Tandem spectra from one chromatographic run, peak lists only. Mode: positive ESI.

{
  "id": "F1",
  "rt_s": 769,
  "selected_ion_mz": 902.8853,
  "ions": [[111.1384, 18], [117.1147, 20], [131.1315, 29], [133.1104, 23], [169.0563, 23], [175.1655, 32], [177.1464, 31], [213.2621, 18], [235.1977, 23], [257.2992, 100], [258.3001, 24], [285.3339, 34], [301.3315, 17], [902.8781, 29]]
}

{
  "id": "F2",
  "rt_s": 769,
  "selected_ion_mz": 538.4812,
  "ions": [[265.3214, 8], [280.7298, 7], [283.3138, 9], [286.0204, 8], [289.2191, 14], [333.2522, 8], [377.2858, 13], [385.3312, 12], [399.3347, 9], [403.3265, 7], [443.3937, 9], [505.4451, 10], [531.4730, 8], [538.4790, 100]]
}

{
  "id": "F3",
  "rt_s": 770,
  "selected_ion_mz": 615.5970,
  "ions": [[137.1334, 4], [147.1503, 4], [186.1553, 4], [248.9335, 4], [265.1962, 4], [278.9208, 4], [327.2886, 4], [337.2982, 4], [350.2064, 4], [356.0901, 4], [557.2595, 7], [612.5370, 4], [613.6089, 5], [615.5988, 100]]
}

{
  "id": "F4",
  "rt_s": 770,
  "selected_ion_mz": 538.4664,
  "ions": [[133.1070, 17], [156.9863, 13], [169.0537, 13], [255.9836, 13], [257.2924, 14], [264.3112, 12], [284.3364, 13], [371.2928, 12], [377.2762, 23], [481.3597, 13], [497.3582, 19], [498.3651, 13], [536.7223, 16], [538.4640, 100]]
}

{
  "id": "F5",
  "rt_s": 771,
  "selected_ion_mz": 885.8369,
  "ions": [[129.1080, 21], [131.1293, 25], [133.1088, 22], [169.0565, 100], [177.1424, 39], [177.1716, 18], [241.2880, 17], [257.2933, 52], [258.2936, 18], [306.0333, 26], [309.2700, 18], [329.3542, 16], [341.3570, 37], [475.3441, 16]]
}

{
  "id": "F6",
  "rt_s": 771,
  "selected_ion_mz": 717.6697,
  "ions": [[150.1960, 3], [184.1049, 17], [252.3148, 4], [264.3091, 24], [265.3159, 7], [390.8864, 3], [395.2928, 3], [475.3702, 3], [507.5857, 3], [518.5811, 6], [519.5781, 6], [520.5828, 6], [536.5885, 3], [717.6694, 100]]
}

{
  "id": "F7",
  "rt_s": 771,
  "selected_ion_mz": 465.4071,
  "ions": [[110.1249, 11], [111.1348, 12], [113.0200, 100], [139.0410, 12], [151.0474, 12], [169.0549, 94], [171.0665, 12], [175.0172, 12], [181.9464, 12], [191.0546, 12], [208.0766, 12], [359.2678, 19], [462.3701, 19], [465.4036, 13]]
}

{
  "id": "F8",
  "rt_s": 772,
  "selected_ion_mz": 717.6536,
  "ions": [[184.1005, 11], [252.3074, 3], [253.3146, 4], [264.3074, 23], [265.3118, 7], [266.3209, 3], [272.2949, 3], [282.3230, 4], [506.5602, 4], [518.5714, 5], [519.5643, 2], [536.5749, 4], [538.6086, 3], [717.6509, 100]]
}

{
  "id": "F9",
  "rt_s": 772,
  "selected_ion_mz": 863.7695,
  "ions": [[161.1410, 2], [187.0595, 2], [193.1523, 2], [257.2872, 2], [271.0042, 2], [285.3300, 2], [436.3350, 2], [539.2667, 1], [540.6033, 2], [798.4159, 1], [853.0526, 2], [859.7941, 3], [859.8433, 2], [863.7706, 100]]
}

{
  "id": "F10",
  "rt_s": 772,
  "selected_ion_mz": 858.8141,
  "ions": [[113.1474, 25], [117.1075, 37], [133.1098, 27], [169.2201, 45], [173.1481, 30], [175.1595, 45], [177.1380, 49], [213.2521, 58], [241.2875, 28], [285.3200, 34], [301.3154, 100], [306.0224, 26], [329.3573, 59], [858.8193, 49]]
}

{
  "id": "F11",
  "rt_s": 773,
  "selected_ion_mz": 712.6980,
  "ions": [[125.1561, 15], [133.1040, 42], [141.1868, 53], [166.1203, 14], [175.1576, 23], [197.2523, 44], [241.2869, 19], [252.3024, 20], [264.3076, 100], [285.3140, 18], [329.3557, 65], [351.2964, 15], [430.1781, 14], [518.5698, 46]]
}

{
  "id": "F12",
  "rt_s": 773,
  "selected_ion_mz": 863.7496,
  "ions": [[133.0981, 1], [167.0682, 2], [185.1377, 1], [257.2769, 1], [268.9920, 1], [285.3203, 1], [301.3142, 2], [327.3727, 1], [329.3405, 2], [360.3684, 1], [396.2756, 1], [459.3387, 1], [476.4851, 1], [863.7483, 100]]
}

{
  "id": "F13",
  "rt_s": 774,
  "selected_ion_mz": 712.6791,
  "ions": [[113.1436, 20], [133.1008, 32], [176.1503, 16], [191.1508, 22], [197.2481, 51], [252.2995, 29], [264.3011, 100], [285.3060, 24], [329.3478, 56], [388.3948, 15], [506.5458, 29], [518.5670, 32], [536.5636, 28], [698.6333, 22]]
}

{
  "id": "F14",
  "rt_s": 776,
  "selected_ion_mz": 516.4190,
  "ions": [[97.1116, 12], [109.1110, 10], [144.0868, 11], [169.0448, 28], [184.0951, 14], [195.0166, 11], [221.1497, 11], [307.1370, 15], [341.3467, 21], [365.7239, 11], [403.2408, 17], [447.3447, 12], [505.3896, 19], [516.4155, 100]]
}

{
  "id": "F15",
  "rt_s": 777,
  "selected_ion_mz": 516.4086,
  "ions": [[114.9152, 14], [133.0985, 20], [169.0423, 13], [169.2045, 17], [177.1261, 16], [197.0516, 15], [198.9663, 24], [333.2118, 17], [347.1760, 15], [403.2420, 21], [487.4157, 19], [506.3765, 13], [513.4631, 16], [516.4069, 100]]
}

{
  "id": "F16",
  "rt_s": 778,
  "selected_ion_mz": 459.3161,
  "ions": [[113.0077, 31], [134.9896, 21], [135.0878, 15], [160.0561, 14], [169.0393, 15], [189.9326, 14], [191.0222, 34], [289.1243, 14], [365.3250, 21], [367.3350, 21], [383.2853, 15], [427.2950, 27], [457.3153, 20], [459.3097, 100]]
}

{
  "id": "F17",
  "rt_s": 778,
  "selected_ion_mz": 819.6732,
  "ions": [[113.1491, 2], [127.1537, 2], [141.1710, 2], [184.0854, 7], [185.0895, 4], [283.0126, 4], [285.3021, 2], [286.3085, 3], [287.0050, 2], [318.2063, 2], [343.2945, 2], [567.9969, 2], [633.6328, 4], [819.6707, 100]]
}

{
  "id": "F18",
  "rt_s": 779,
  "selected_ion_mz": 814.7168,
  "ions": [[117.1000, 23], [125.1355, 20], [131.1187, 16], [133.0949, 25], [147.1085, 24], [177.1234, 50], [184.0863, 100], [235.1643, 18], [257.2664, 19], [285.2968, 75], [286.2953, 18], [286.3128, 28], [329.3335, 29], [431.3845, 22]]
}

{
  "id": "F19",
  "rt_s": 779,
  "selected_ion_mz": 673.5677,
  "ions": [[145.0543, 3], [201.0913, 3], [240.9152, 3], [260.1805, 3], [264.2750, 2], [269.8787, 2], [298.9132, 3], [310.1799, 2], [341.3269, 4], [344.9229, 3], [346.9097, 3], [532.8840, 3], [545.1179, 3], [673.5668, 100]]
}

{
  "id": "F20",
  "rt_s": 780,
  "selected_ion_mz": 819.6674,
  "ions": [[94.9916, 2], [133.0933, 2], [169.0733, 2], [184.0815, 6], [253.8401, 2], [257.2792, 2], [338.3658, 2], [371.4205, 2], [390.8104, 2], [413.2877, 2], [481.2897, 2], [539.2690, 2], [633.6370, 3], [819.6644, 100]]
}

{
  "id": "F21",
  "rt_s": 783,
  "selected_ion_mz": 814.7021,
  "ions": [[111.1196, 17], [117.0985, 46], [131.1105, 18], [135.0525, 17], [147.1086, 26], [177.1237, 20], [184.0808, 100], [213.2320, 18], [241.2639, 18], [257.2603, 89], [285.2887, 40], [286.2947, 18], [315.3049, 42], [814.6962, 16]]
}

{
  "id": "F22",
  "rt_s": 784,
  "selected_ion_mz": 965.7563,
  "ions": [[113.0050, 5], [129.1050, 5], [175.1523, 5], [257.2558, 8], [258.9451, 5], [259.2677, 12], [315.0091, 5], [340.9928, 5], [403.9402, 5], [480.4417, 5], [529.2285, 5], [581.8589, 5], [963.7394, 6], [965.7595, 100]]
}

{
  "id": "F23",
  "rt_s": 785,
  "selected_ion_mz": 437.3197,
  "ions": [[113.0047, 100], [149.0310, 14], [169.0335, 81], [170.0373, 6]]
}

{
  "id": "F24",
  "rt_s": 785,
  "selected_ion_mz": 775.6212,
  "ions": [[134.9961, 3], [184.0814, 3], [185.0795, 3], [241.2601, 3], [270.1094, 2], [284.9737, 3], [302.2060, 2], [339.3117, 3], [339.3589, 3], [413.8088, 2], [479.3714, 3], [539.9583, 3], [696.4756, 3], [775.6219, 100]]
}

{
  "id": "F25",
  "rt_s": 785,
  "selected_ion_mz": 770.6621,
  "ions": [[127.1516, 23], [170.8242, 15], [175.1384, 33], [184.0820, 100], [185.0863, 15], [191.1444, 20], [198.2400, 22], [241.2677, 20], [271.1558, 15], [285.2924, 44], [329.3172, 44], [330.3318, 16], [337.2760, 18], [387.3607, 16]]
}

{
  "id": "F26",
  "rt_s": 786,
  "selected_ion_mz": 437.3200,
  "ions": [[94.9910, 7], [113.0046, 97], [115.0081, 6], [137.0127, 3], [149.0301, 14], [155.0187, 3], [167.0436, 3], [169.0327, 100], [170.0377, 9], [171.0412, 5]]
}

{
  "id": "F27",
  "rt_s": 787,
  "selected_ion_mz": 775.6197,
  "ions": [[117.1213, 2], [125.1005, 3], [169.0323, 3], [184.0793, 7], [189.1635, 3], [194.1330, 3], [198.9792, 3], [210.9417, 4], [217.9040, 3], [261.7138, 3], [301.0420, 3], [388.2122, 2], [554.3759, 3], [775.6190, 100]]
}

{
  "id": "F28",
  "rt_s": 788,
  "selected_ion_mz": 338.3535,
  "ions": [[102.0979, 100], [107.0864, 68], [111.1218, 92], [118.0501, 67], [139.1225, 71], [149.1358, 71], [177.1667, 72], [192.1491, 71], [198.1833, 69], [208.1760, 69], [242.2730, 75], [256.2783, 90], [271.2072, 68], [338.3559, 89]]
}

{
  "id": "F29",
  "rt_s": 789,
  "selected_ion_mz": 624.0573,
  "ions": [[393.9832, 4], [413.9908, 3], [456.0038, 4], [476.0166, 5], [478.0094, 7], [540.0273, 18], [558.0416, 6], [622.0524, 100], [624.0554, 4]]
}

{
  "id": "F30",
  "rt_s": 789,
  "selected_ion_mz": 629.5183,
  "ions": [[151.1553, 7], [185.0872, 6], [223.0748, 8], [235.1484, 6], [237.1336, 6], [263.9487, 6], [355.0806, 9], [412.8178, 7], [459.3046, 11], [460.3069, 8], [461.3108, 9], [475.2967, 7], [626.9516, 7], [629.5176, 100]]
}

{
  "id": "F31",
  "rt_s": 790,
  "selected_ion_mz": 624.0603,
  "ions": [[331.9685, 3], [393.9853, 3], [456.0015, 3], [476.0091, 5], [478.0069, 8], [540.0248, 15], [558.0339, 5], [622.0539, 100], [624.0613, 4]]
}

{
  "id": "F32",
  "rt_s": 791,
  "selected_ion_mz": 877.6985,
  "ions": [[132.0859, 4], [169.0339, 16], [215.1467, 4], [243.9416, 4], [263.1024, 4], [305.9792, 4], [327.3356, 4], [475.3201, 5], [481.2758, 4], [553.1848, 4], [590.1561, 4], [619.2233, 4], [825.4115, 4], [877.7009, 100]]
}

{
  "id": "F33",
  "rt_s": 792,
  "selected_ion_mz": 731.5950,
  "ions": [[131.1169, 4], [184.0455, 5], [184.0806, 100], [185.0834, 6], [185.1160, 6], [245.0264, 4], [264.2794, 6], [278.2934, 5], [310.3185, 5], [339.3051, 5], [365.0659, 6], [467.2505, 5], [621.9964, 4], [731.5934, 85]]
}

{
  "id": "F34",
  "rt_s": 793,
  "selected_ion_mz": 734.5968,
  "ions": [[184.0812, 100], [185.0840, 6], [186.0886, 4], [731.5872, 26], [732.5950, 19], [734.5960, 6]]
}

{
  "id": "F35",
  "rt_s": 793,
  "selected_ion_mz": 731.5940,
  "ions": [[60.0466, 3], [89.8702, 3], [125.0084, 3], [131.1096, 4], [184.0806, 100], [185.0871, 4], [236.9720, 3], [263.9438, 3], [291.2388, 3], [301.1181, 3], [529.4091, 3], [551.5389, 4], [594.4215, 3], [731.5902, 80]]
}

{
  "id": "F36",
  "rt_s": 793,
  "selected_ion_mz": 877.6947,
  "ions": [[169.0323, 4], [184.0666, 4], [190.9145, 4], [242.9548, 4], [249.2663, 3], [285.2822, 3], [315.3135, 5], [335.8996, 3], [437.3160, 6], [440.3277, 3], [442.3886, 4], [481.3270, 3], [867.0987, 3], [877.6898, 100]]
}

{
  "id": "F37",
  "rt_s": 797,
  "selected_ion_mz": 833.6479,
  "ions": [[97.1051, 4], [111.1155, 4], [184.0760, 13], [186.0882, 5], [186.1424, 5], [240.1630, 6], [284.8163, 5], [285.2023, 5], [300.8393, 5], [309.1183, 6], [449.2413, 5], [470.8428, 5], [724.9204, 5], [833.6477, 100]]
}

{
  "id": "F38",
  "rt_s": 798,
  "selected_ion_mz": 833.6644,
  "ions": [[169.2014, 4], [184.0802, 16], [192.1412, 5], [226.1256, 4], [271.0898, 4], [339.2944, 5], [377.2846, 5], [387.3608, 5], [421.3428, 5], [428.1761, 5], [475.2794, 4], [504.2352, 4], [705.5950, 6], [833.6677, 100]]
}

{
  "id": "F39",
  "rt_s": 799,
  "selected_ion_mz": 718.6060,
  "ions": [[125.0072, 14], [184.0806, 100], [184.1257, 6], [185.0857, 12], [264.2771, 12], [272.2776, 6], [276.9500, 6], [282.2979, 8], [310.3190, 7], [518.4884, 6], [536.5236, 6], [538.5352, 18], [556.5475, 9], [718.6132, 17]]
}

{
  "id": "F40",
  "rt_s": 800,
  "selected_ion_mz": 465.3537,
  "ions": [[86.8874, 10], [98.9904, 10], [109.1054, 10], [110.1043, 9], [113.0038, 100], [115.0094, 14], [123.1160, 10], [137.1472, 10], [141.1450, 10], [151.0191, 9], [169.0336, 94], [200.9970, 17], [407.3744, 10], [421.2478, 9]]
}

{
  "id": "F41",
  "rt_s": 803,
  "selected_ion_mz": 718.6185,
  "ions": [[77.9835, 6], [125.0067, 7], [184.0833, 100], [191.0217, 6], [264.2850, 12], [282.2949, 7], [310.3224, 9], [313.2903, 7], [336.8890, 6], [415.3891, 6], [480.3774, 6], [506.5314, 9], [519.5283, 8], [538.5469, 10]]
}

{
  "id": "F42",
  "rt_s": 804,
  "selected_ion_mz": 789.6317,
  "ions": [[159.9540, 6], [184.0791, 100], [185.0799, 9], [195.0016, 6], [232.9929, 5], [250.8686, 6], [329.2585, 6], [339.3039, 8], [341.3019, 7], [342.8938, 6], [605.5641, 14], [606.5686, 7], [786.6201, 11], [789.6293, 66]]
}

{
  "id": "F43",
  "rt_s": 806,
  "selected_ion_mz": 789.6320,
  "ions": [[86.0997, 6], [102.0734, 6], [153.1184, 6], [184.0813, 100], [185.0846, 14], [186.1073, 6], [324.8673, 7], [341.3210, 9], [558.0201, 6], [605.5585, 8], [606.5573, 8], [786.5945, 7], [787.6158, 11], [789.6288, 60]]
}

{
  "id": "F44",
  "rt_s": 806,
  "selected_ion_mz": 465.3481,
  "ions": [[113.0039, 100], [134.9859, 13], [141.9749, 13], [149.0282, 25], [155.0193, 14], [169.0296, 65], [184.0763, 11], [184.8998, 13], [288.9788, 12], [289.2661, 11], [324.2120, 13], [341.3116, 15], [462.3004, 13], [463.3210, 26]]
}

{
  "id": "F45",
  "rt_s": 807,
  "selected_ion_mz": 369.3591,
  "ions": [[93.0720, 18], [105.0725, 27], [107.0887, 22], [109.1035, 29], [133.1004, 19], [135.1206, 21], [147.1198, 100], [149.1359, 21], [159.1189, 37], [161.1360, 61], [201.1728, 21], [233.2360, 20], [349.3259, 27], [367.3727, 24]]
}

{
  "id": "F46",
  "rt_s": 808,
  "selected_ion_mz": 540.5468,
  "ions": [[156.9703, 31], [169.0299, 28], [256.2735, 100], [257.2570, 18], [264.2751, 33], [282.2931, 18], [284.2979, 27], [295.3185, 18], [311.2956, 29], [342.2037, 22], [356.0903, 21], [497.3225, 23], [537.3295, 23], [540.5435, 41]]
}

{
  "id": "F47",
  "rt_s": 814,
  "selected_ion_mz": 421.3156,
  "ions": [[107.0608, 8], [114.0067, 7], [149.0253, 17], [150.0272, 6], [184.0854, 7], [185.0468, 7], [235.2514, 8], [253.1257, 11], [309.1906, 19], [352.2164, 7], [365.2503, 64], [365.7077, 6], [366.2441, 12], [421.3128, 100]]
}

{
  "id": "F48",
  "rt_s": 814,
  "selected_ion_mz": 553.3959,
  "ions": [[116.1326, 14], [218.9200, 15], [236.2434, 15], [254.2515, 13], [263.2230, 15], [264.2716, 32], [300.3094, 14], [313.1792, 100], [314.1912, 29], [369.2476, 16], [397.2888, 14], [551.3791, 17], [551.6318, 15], [553.3905, 22]]
}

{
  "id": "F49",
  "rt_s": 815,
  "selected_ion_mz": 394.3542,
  "ions": [[134.0987, 17], [135.1031, 2], [155.0109, 1], [187.1498, 1], [251.1740, 1], [282.2307, 1], [322.1522, 1], [322.2589, 3], [323.2650, 6], [324.2643, 2], [349.2319, 1], [376.3238, 1], [392.2171, 1], [394.3549, 100]]
}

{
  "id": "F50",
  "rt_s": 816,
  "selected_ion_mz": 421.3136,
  "ions": [[113.0038, 99], [146.9844, 87], [149.0242, 83], [150.0155, 57], [155.0082, 93], [199.0299, 53], [273.2617, 53], [283.1648, 53], [309.1849, 78], [310.1827, 100], [314.0233, 57], [365.2550, 64], [366.2574, 84], [367.2671, 82]]
}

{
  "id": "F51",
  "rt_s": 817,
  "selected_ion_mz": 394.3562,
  "ions": [[133.0915, 1], [134.0999, 19], [135.1033, 2], [282.2284, 1], [322.2614, 6], [323.2672, 4], [324.2764, 1], [394.3553, 100]]
}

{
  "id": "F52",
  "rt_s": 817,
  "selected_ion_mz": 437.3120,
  "ions": [[94.9904, 6], [97.0663, 4], [97.1045, 5], [112.9240, 4], [113.0025, 100], [123.0526, 4], [149.0261, 5], [149.1434, 5], [150.0307, 4], [151.0152, 5], [169.0305, 93], [170.0344, 10], [305.1690, 4], [394.3651, 6]]
}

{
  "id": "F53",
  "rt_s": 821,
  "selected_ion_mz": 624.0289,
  "ions": [[393.9688, 5], [415.9666, 4], [455.9825, 4], [475.9899, 4], [477.9866, 6], [540.0016, 17], [558.0114, 6], [622.0242, 100], [624.0286, 3]]
}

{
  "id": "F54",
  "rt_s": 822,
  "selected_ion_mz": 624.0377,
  "ions": [[331.9562, 3], [393.9745, 5], [413.9774, 4], [415.9767, 5], [455.9924, 3], [475.9950, 4], [477.9918, 9], [540.0101, 17], [541.0140, 3], [558.0209, 5], [622.0331, 100], [624.0405, 3]]
}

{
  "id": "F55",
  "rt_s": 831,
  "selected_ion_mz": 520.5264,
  "ions": [[113.0036, 23], [164.9820, 8], [169.0315, 16], [171.0444, 8], [250.2688, 24], [252.2735, 21], [264.2773, 100], [265.2855, 24], [282.2894, 19], [283.2938, 9], [307.1254, 9], [351.2742, 9], [475.3174, 10], [517.4185, 15]]
}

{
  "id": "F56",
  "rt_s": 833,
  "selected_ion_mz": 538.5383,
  "ions": [[252.2778, 17], [253.2843, 4], [256.2762, 5], [264.2790, 100], [265.2823, 24], [282.2922, 17], [283.2937, 4], [520.5329, 4]]
}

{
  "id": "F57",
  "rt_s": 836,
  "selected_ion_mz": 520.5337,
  "ions": [[113.0042, 8], [169.0355, 10], [180.0117, 3], [236.2675, 3], [252.2833, 9], [253.2865, 6], [256.2781, 6], [264.2816, 100], [265.2840, 17], [266.2909, 3], [282.2921, 15], [283.2888, 4], [351.2636, 4], [363.1974, 4]]
}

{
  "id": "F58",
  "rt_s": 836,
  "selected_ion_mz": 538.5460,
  "ions": [[252.2812, 14], [264.2823, 100], [265.2848, 23], [282.2924, 18]]
}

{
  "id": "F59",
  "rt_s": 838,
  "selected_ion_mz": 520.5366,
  "ions": [[169.0352, 4], [252.2802, 17], [253.2868, 4], [256.2758, 4], [264.2831, 100], [265.2870, 21], [266.2902, 5], [282.2943, 15], [283.2924, 5]]
}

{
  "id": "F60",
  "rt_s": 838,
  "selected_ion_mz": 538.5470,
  "ions": [[252.2826, 14], [264.2834, 100], [265.2863, 25], [282.2943, 20], [283.2982, 4], [520.5345, 3]]
}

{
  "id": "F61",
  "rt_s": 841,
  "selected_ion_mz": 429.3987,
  "ions": [[137.1029, 12], [149.1056, 10], [163.1215, 13], [164.0967, 15], [165.1015, 100], [166.1051, 10], [177.1017, 17], [177.1416, 10], [191.1165, 8], [204.1234, 8], [205.1362, 23], [219.1493, 11], [233.1717, 7], [429.3965, 11]]
}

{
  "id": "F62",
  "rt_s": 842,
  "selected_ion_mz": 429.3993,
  "ions": [[133.1083, 6], [137.1020, 9], [149.1060, 16], [163.1205, 9], [164.0939, 12], [165.1015, 100], [177.1026, 16], [191.1195, 8], [205.1366, 17], [218.1420, 8], [234.1674, 7], [247.1839, 6], [275.2259, 6], [429.4006, 18]]
}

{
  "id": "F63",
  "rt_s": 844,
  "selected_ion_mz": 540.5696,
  "ions": [[252.2836, 12], [253.2901, 4], [256.2781, 17], [257.2837, 4], [264.2858, 100], [265.2885, 24], [266.3000, 11], [282.2978, 16], [283.2992, 4], [284.3129, 19], [504.5398, 4], [520.5419, 4], [522.5552, 16], [523.5624, 5]]
}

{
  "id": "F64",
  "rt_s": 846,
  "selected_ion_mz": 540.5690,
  "ions": [[252.2840, 11], [253.2856, 6], [256.2787, 25], [257.2856, 9], [264.2849, 100], [265.2890, 28], [266.3006, 27], [282.2976, 13], [283.3013, 5], [284.3134, 29], [285.3186, 6], [504.5470, 5], [522.5567, 28], [523.5637, 16]]
}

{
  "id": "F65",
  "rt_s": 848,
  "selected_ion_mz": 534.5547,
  "ions": [[161.0218, 9], [169.0438, 13], [172.9725, 9], [245.2082, 9], [247.2541, 9], [252.2802, 18], [264.2838, 100], [267.3026, 10], [278.2957, 9], [282.2972, 37], [307.1247, 15], [520.5264, 12], [531.4009, 13], [532.4314, 12]]
}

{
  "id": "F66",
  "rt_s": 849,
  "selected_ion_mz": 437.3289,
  "ions": [[109.1221, 8], [113.0070, 100], [137.0105, 8], [139.0210, 13], [142.9865, 8], [149.0269, 7], [151.0302, 7], [165.1129, 8], [169.0356, 98], [197.1391, 7], [210.1492, 9], [223.1681, 8], [248.2170, 7], [390.0069, 7]]
}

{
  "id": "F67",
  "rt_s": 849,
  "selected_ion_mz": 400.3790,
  "ions": [[116.0575, 9], [149.9944, 7], [158.0434, 7], [172.1362, 11], [172.9979, 7], [187.0452, 7], [189.1364, 7], [203.0806, 7], [229.1286, 7], [230.0292, 8], [362.8942, 7], [384.3456, 9], [398.3160, 12], [400.3806, 100]]
}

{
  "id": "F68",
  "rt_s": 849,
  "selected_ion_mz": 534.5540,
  "ions": [[179.1567, 12], [184.9662, 13], [188.0118, 10], [252.2894, 26], [256.2791, 12], [264.2858, 100], [282.2977, 33], [307.1255, 15], [363.1894, 12], [419.2473, 13], [520.5345, 11], [521.2397, 12], [531.4164, 16], [532.4191, 12]]
}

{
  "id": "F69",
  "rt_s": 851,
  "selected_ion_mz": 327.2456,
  "ions": [[136.0710, 18], [149.0333, 16], [210.1939, 16], [215.9101, 17], [233.9362, 17], [261.9127, 15], [263.8819, 17], [267.1859, 16], [284.2306, 16], [284.3047, 17], [310.1911, 16], [311.2271, 17], [325.2354, 22], [327.2466, 100]]
}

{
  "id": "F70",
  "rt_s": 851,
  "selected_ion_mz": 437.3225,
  "ions": [[88.8919, 9], [113.0059, 100], [124.8995, 9], [149.0313, 7], [150.0347, 6], [151.1569, 7], [168.8052, 6], [169.0336, 59], [170.0333, 8], [171.0377, 8], [327.1621, 8], [368.2162, 6], [418.2316, 7], [421.2384, 9]]
}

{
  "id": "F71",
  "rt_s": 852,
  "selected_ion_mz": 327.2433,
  "ions": [[126.9731, 14], [149.1339, 14], [187.1146, 15], [206.1140, 13], [212.2577, 15], [216.8962, 15], [217.8968, 13], [220.8821, 13], [223.1172, 13], [233.9176, 27], [234.9160, 13], [239.1614, 21], [247.2464, 13], [327.2427, 100]]
}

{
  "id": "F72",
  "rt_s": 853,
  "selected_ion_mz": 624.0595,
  "ions": [[331.9655, 3], [393.9840, 3], [413.9932, 4], [415.9924, 3], [456.0028, 3], [476.0161, 4], [478.0081, 6], [540.0287, 13], [558.0399, 6], [622.0558, 100]]
}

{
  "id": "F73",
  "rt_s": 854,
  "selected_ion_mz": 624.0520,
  "ions": [[393.9836, 6], [413.9925, 3], [415.9846, 4], [456.0003, 3], [476.0084, 4], [478.0050, 8], [540.0239, 16], [558.0356, 7], [622.0486, 100], [624.0506, 4]]
}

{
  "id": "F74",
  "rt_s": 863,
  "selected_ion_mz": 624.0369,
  "ions": [[393.9708, 7], [415.9759, 3], [455.9909, 3], [477.9955, 8], [540.0065, 14], [558.0213, 6], [622.0331, 100], [624.0374, 4]]
}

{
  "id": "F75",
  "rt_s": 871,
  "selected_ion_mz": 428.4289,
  "ions": [[71.9650, 5], [88.9202, 6], [97.0693, 6], [145.0339, 5], [164.0888, 5], [165.1059, 6], [185.0272, 5], [188.1416, 5], [215.0497, 6], [244.1841, 8], [295.1113, 5], [383.2402, 5], [387.0869, 6], [428.4263, 100]]
}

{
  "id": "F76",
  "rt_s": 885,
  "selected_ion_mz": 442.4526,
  "ions": [[158.0274, 8], [189.1116, 9], [190.9218, 9], [199.0970, 10], [201.0293, 9], [223.1657, 8], [272.2271, 9], [301.1574, 8], [341.1214, 8], [400.2672, 9], [426.4122, 11], [440.2511, 8], [440.5205, 10], [442.4505, 100]]
}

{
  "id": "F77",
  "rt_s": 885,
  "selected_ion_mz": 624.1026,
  "ions": [[353.9984, 3], [394.0126, 4], [414.0229, 4], [416.0168, 4], [456.0377, 5], [476.0444, 5], [478.0461, 7], [479.0520, 3], [540.0640, 15], [558.0867, 6], [622.1011, 100], [622.1918, 3]]
}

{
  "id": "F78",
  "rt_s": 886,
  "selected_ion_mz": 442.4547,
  "ions": [[107.0662, 10], [156.1273, 8], [189.1454, 8], [251.1662, 8], [272.2220, 10], [278.2040, 8], [318.1615, 10], [370.3579, 9], [382.1839, 9], [394.2233, 13], [395.3174, 9], [396.4327, 10], [399.3312, 9], [442.4570, 100]]
}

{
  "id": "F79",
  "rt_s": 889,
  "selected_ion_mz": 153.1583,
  "ions": [[96.0953, 11], [97.0878, 11], [98.0992, 8], [108.0874, 12], [109.0941, 7], [110.0910, 7], [111.1065, 28], [112.1129, 8], [123.1064, 7], [125.1214, 7], [135.1135, 10], [137.1232, 11], [138.1387, 9], [153.1575, 100]]
}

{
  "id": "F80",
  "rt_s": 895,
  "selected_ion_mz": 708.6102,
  "ions": [[212.1713, 11], [342.3538, 8], [439.2748, 19], [495.3383, 66], [496.3477, 15], [551.4087, 100], [552.4080, 30], [607.4727, 87], [608.4806, 41], [609.4727, 29], [663.5452, 59], [664.5486, 35], [665.5482, 9], [708.5997, 11]]
}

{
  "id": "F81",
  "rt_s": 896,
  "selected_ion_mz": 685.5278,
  "ions": [[233.0276, 6], [303.1520, 7], [336.2133, 8], [359.1921, 7], [399.4308, 8], [408.1869, 9], [586.5193, 8], [617.6119, 6], [619.5847, 8], [651.3428, 8], [658.2681, 7], [683.4915, 9], [683.5380, 14], [685.5266, 100]]
}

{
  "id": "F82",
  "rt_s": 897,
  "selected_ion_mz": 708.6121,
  "ions": [[439.2675, 22], [495.3347, 100], [496.3420, 41], [497.3478, 10], [551.4041, 98], [552.4063, 31], [553.4103, 10], [607.4781, 96], [607.6088, 9], [608.4810, 53], [609.4858, 11], [663.5440, 86], [664.5554, 41], [665.5537, 16]]
}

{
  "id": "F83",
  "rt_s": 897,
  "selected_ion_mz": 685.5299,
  "ions": [[190.9244, 5], [279.1796, 6], [402.3574, 6], [415.3157, 8], [500.9534, 6], [553.4008, 5], [563.2909, 6], [594.5013, 5], [617.6335, 5], [631.1044, 5], [631.6539, 6], [662.6000, 5], [683.5049, 5], [685.5291, 100]]
}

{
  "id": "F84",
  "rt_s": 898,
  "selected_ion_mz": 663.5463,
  "ions": [[247.2471, 15], [327.1304, 19], [384.2007, 17], [438.2538, 15], [439.2633, 40], [440.2575, 19], [495.3332, 100], [495.4058, 16], [496.3401, 48], [551.4035, 77], [552.4052, 74], [607.4845, 52], [608.4880, 20], [663.5549, 40]]
}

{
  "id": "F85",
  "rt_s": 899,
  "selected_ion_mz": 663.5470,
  "ions": [[133.1038, 10], [383.1960, 20], [439.2647, 53], [440.2740, 15], [495.3349, 100], [496.3352, 41], [498.3445, 10], [551.3995, 56], [552.4080, 15], [553.4156, 12], [607.4659, 29], [608.4865, 19], [609.4815, 15], [663.5477, 15]]
}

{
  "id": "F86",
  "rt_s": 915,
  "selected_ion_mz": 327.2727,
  "ions": [[133.0795, 14], [147.1415, 17], [158.9928, 14], [187.1327, 14], [192.9035, 13], [230.8967, 21], [239.2142, 15], [243.0325, 14], [253.1896, 13], [255.2499, 13], [257.1855, 16], [261.9146, 14], [325.2683, 29], [327.2726, 100]]
}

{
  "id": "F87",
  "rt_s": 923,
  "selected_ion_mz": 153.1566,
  "ions": [[94.0805, 11], [96.0894, 10], [98.0946, 9], [109.0891, 8], [111.1019, 7], [112.1123, 10], [124.1159, 11], [125.1261, 18], [136.1194, 9], [137.1162, 9], [153.1575, 100]]
}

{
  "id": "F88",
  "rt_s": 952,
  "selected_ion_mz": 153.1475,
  "ions": [[94.0691, 5], [96.0898, 22], [98.0879, 8], [98.1082, 7], [110.8481, 6], [111.0982, 14], [112.0927, 7], [112.1095, 7], [125.1136, 10], [126.1273, 8], [137.0546, 6], [137.1173, 7], [138.1247, 7], [153.1468, 100]]
}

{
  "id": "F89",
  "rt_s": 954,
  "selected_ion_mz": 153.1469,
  "ions": [[96.0853, 14], [97.0906, 8], [98.0862, 7], [109.0821, 8], [111.1012, 21], [112.0943, 7], [125.1145, 7], [127.1424, 6], [135.0344, 8], [137.1133, 6], [138.1241, 6], [151.1253, 5], [153.1476, 100]]
}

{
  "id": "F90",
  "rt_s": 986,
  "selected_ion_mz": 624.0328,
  "ions": [[331.9513, 3], [393.9661, 5], [413.9774, 4], [475.9934, 4], [477.9883, 7], [540.0071, 17], [558.0157, 6], [622.0284, 100]]
}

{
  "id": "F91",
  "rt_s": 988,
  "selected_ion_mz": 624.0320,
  "ions": [[393.9695, 3], [455.9840, 3], [475.9926, 4], [477.9900, 5], [540.0060, 14], [558.0179, 5], [622.0292, 100]]
}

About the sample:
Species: Homo sapiens
Instrument: maXis
Study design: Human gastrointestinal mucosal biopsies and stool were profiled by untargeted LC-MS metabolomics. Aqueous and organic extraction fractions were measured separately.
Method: aqueous extract, maXis
Material: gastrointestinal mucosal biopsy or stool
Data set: Human dataset
